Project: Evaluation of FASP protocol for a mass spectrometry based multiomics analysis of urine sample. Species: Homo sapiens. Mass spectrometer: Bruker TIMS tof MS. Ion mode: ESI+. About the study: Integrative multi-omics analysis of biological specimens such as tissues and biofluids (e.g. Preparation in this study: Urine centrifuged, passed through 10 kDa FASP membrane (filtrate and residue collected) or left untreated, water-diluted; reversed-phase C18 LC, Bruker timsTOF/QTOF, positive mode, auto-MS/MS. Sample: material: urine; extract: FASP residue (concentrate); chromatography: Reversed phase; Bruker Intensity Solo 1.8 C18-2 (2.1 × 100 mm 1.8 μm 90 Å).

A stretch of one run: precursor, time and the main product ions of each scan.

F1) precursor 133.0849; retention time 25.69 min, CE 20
mz 52.5424 abund 1000

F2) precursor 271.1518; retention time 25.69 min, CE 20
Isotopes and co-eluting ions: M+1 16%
mz 55.9345 abund 808; mz 134.9035 abund 615; mz 143.0849 abund 635; mz 164.9590 abund 1000; mz 168.9234 abund 615; mz 221.9753 abund 173

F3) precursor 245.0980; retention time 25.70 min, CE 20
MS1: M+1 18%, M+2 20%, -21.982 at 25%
mz 43.0539 abund 1000; mz 58.0657 abund 839; mz 62.0606 abund 500; mz 245.1001 abund 946

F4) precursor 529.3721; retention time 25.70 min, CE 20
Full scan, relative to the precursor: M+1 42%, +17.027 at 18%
mz 41.0371 abund 521; mz 45.0334 abund 1000; mz 45.9056 abund 127; mz 165.0889 abund 479; mz 178.1904 abund 127; mz 221.1371 abund 535; mz 253.1757 abund 127; mz 325.0931 abund 127; mz 406.4425 abund 704

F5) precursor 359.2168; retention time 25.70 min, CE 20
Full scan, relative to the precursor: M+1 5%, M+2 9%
mz 142.9578 abund 680; mz 170.9231 abund 387; mz 269.8032 abund 120; mz 288.9090 abund 120; mz 297.0062 abund 120; mz 359.2167 abund 1000

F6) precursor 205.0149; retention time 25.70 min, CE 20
mz 41.0367 abund 540; mz 52.0026 abund 118; mz 56.9410 abund 447; mz 56.9641 abund 434; mz 84.9583 abund 1000; mz 179.0006 abund 526

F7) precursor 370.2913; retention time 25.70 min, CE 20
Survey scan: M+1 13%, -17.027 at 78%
mz 43.0586 abund 200; mz 53.0025 abund 450; mz 57.0708 abund 1000; mz 71.0833 abund 550; mz 89.0588 abund 410; mz 91.0553 abund 450; mz 117.0686 abund 390; mz 136.9465 abund 90; mz 162.1337 abund 410; mz 165.1122 abund 480; mz 227.1236 abund 310; mz 309.3507 abund 90; mz 311.2500 abund 90

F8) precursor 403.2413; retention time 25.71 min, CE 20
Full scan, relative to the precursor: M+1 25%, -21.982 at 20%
mz 122.2638 abund 161; mz 207.4361 abund 161; mz 255.8181 abund 929; mz 366.6215 abund 161; mz 403.2404 abund 1000

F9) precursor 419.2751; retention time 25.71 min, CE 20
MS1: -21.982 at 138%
mz 156.9322 abund 105; mz 166.9150 abund 105; mz 206.8549 abund 256; mz 239.2090 abund 105; mz 331.9619 abund 291; mz 360.2878 abund 349; mz 394.0319 abund 105; mz 419.2773 abund 1000

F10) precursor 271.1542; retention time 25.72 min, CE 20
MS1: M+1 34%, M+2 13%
mz 55.0532 abund 288; mz 73.9662 abund 356; mz 114.0927 abund 62; mz 120.9521 abund 247; mz 148.9878 abund 322; mz 202.0815 abund 281; mz 254.2456 abund 1000; mz 255.2144 abund 96

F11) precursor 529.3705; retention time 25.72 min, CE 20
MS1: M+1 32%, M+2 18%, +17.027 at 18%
mz 71.0846 abund 788; mz 92.1129 abund 273; mz 248.2114 abund 1000; mz 293.9440 abund 364; mz 407.7267 abund 273; mz 416.8350 abund 818

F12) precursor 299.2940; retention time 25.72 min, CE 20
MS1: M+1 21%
mz 57.0678 abund 333; mz 122.0015 abund 125; mz 138.9657 abund 1000; mz 207.8709 abund 125

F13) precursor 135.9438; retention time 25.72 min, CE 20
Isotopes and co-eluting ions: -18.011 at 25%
mz 103.4476 abund 1000; mz 103.5611 abund 1000

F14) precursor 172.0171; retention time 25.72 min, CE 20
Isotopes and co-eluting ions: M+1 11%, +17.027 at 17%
mz 117.4342 abund 1000; mz 154.1370 abund 1000

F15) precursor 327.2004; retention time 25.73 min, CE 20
mz 41.0382 abund 831; mz 55.9346 abund 323; mz 71.0859 abund 1000; mz 87.0454 abund 646; mz 128.9838 abund 508; mz 183.1020 abund 646

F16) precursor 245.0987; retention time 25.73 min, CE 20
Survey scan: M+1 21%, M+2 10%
mz 61.4344 abund 200; mz 63.2762 abund 200; mz 71.0849 abund 1000; mz 76.3441 abund 200; mz 136.0728 abund 733; mz 223.4201 abund 200

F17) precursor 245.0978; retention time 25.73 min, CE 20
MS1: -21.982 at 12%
mz 43.0529 abund 1000; mz 46.1338 abund 225; mz 55.2375 abund 225; mz 92.2095 abund 225; mz 131.4085 abund 225; mz 219.7423 abund 225; mz 221.2359 abund 225

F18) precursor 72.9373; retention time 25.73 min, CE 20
mz 55.9338 abund 1000; mz 72.9367 abund 500

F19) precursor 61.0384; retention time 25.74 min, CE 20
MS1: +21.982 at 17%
mz 44.1173 abund 1000; mz 50.3956 abund 1000

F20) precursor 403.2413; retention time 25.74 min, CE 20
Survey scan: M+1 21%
mz 43.0545 abund 1000; mz 115.9524 abund 623; mz 143.8813 abund 672; mz 364.8457 abund 705; mz 403.2366 abund 574

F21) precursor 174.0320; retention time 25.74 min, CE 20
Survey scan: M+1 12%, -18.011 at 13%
mz 43.0176 abund 1000

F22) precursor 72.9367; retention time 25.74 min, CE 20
mz 72.2691 abund 1000; mz 414.4795 abund 1000; mz 420.8232 abund 1000; mz 491.4577 abund 1000; mz 684.9174 abund 1000

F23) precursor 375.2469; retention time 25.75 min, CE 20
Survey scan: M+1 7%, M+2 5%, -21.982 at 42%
mz 40.9706 abund 15; mz 45.0335 abund 102; mz 139.9331 abund 117; mz 317.2091 abund 60; mz 329.1357 abund 37; mz 331.7555 abund 64; mz 375.2486 abund 1000

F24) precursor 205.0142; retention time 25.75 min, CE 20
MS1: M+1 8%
mz 59.9291 abund 289; mz 72.6463 abund 200; mz 85.1162 abund 200; mz 132.9883 abund 1000

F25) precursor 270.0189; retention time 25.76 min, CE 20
mz 72.6169 abund 209; mz 80.3307 abund 209; mz 91.2942 abund 209; mz 132.9025 abund 1000; mz 203.1304 abund 209; mz 241.4702 abund 209; mz 260.5309 abund 209

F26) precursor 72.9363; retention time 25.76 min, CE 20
mz 47.8707 abund 281; mz 55.9343 abund 1000; mz 57.4935 abund 281; mz 72.9371 abund 844

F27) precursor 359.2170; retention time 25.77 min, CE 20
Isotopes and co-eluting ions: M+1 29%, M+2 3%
mz 61.0371 abund 1000; mz 163.8750 abund 164; mz 246.9609 abund 327; mz 275.7449 abund 164

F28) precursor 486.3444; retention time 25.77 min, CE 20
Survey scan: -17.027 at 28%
mz 45.0336 abund 667; mz 54.0431 abund 91; mz 115.9672 abund 91; mz 147.0804 abund 1000; mz 165.0889 abund 293; mz 193.1246 abund 354; mz 211.1352 abund 616; mz 291.2303 abund 404; mz 311.2943 abund 374; mz 349.9363 abund 455; mz 355.9617 abund 414; mz 359.2047 abund 394; mz 372.9507 abund 495; mz 479.3314 abund 101; mz 486.3463 abund 273

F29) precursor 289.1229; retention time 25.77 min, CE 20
mz 111.6315 abund 1000; mz 234.7716 abund 1000

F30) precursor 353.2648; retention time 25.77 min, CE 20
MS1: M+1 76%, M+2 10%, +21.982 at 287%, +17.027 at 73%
mz 57.0689 abund 709; mz 73.0288 abund 1000; mz 83.0234 abund 726; mz 213.9950 abund 661; mz 245.7879 abund 145; mz 295.1938 abund 564

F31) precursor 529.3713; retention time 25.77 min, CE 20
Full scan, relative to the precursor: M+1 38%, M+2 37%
mz 267.2919 abund 209; mz 271.1571 abund 1000; mz 297.8817 abund 698; mz 349.8521 abund 209; mz 387.8664 abund 604; mz 427.7681 abund 604; mz 437.4735 abund 209; mz 460.8891 abund 209

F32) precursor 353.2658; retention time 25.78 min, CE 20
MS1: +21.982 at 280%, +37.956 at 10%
mz 45.0333 abund 1000; mz 133.0843 abund 590; mz 165.9418 abund 115; mz 238.9992 abund 397; mz 286.8987 abund 372; mz 294.9021 abund 603

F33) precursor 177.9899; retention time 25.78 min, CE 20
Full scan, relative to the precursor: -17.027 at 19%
mz 43.0217 abund 1000; mz 56.9420 abund 636; mz 58.7613 abund 136; mz 95.1516 abund 136; mz 97.1520 abund 136; mz 98.1336 abund 136; mz 166.4139 abund 136

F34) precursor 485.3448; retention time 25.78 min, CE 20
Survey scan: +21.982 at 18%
mz 45.0328 abund 1000; mz 57.0687 abund 590; mz 133.0874 abund 675; mz 165.1531 abund 108; mz 186.7932 abund 108; mz 202.9801 abund 325; mz 240.9597 abund 361; mz 246.2908 abund 133; mz 247.7951 abund 169; mz 251.0521 abund 819; mz 291.2311 abund 687; mz 301.0585 abund 108; mz 305.2288 abund 157

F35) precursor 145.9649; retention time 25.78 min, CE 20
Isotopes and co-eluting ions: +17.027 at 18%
mz 55.9341 abund 169; mz 56.9421 abund 1000; mz 57.8110 abund 138; mz 66.8484 abund 138; mz 68.7117 abund 138; mz 108.5379 abund 138

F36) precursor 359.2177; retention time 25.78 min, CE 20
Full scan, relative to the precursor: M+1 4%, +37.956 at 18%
mz 43.0559 abund 419; mz 53.0357 abund 122; mz 83.0855 abund 567; mz 273.9242 abund 581; mz 277.8366 abund 676; mz 359.2190 abund 1000

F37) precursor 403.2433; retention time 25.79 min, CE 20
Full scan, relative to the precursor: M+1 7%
mz 48.9962 abund 177; mz 255.2260 abund 627; mz 320.9237 abund 177; mz 403.2416 abund 1000

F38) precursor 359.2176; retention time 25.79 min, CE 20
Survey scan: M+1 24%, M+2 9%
mz 68.0566 abund 237; mz 83.0632 abund 342; mz 109.0579 abund 1000; mz 128.1587 abund 237; mz 172.9089 abund 842; mz 202.9265 abund 553; mz 211.9382 abund 921; mz 264.9408 abund 237

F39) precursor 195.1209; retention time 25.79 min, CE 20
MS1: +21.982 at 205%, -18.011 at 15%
mz 45.0331 abund 1000; mz 53.0815 abund 281

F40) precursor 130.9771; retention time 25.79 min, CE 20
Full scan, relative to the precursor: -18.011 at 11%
mz 49.5180 abund 237; mz 58.0310 abund 237; mz 70.9589 abund 1000; mz 89.9759 abund 237; mz 120.7962 abund 237
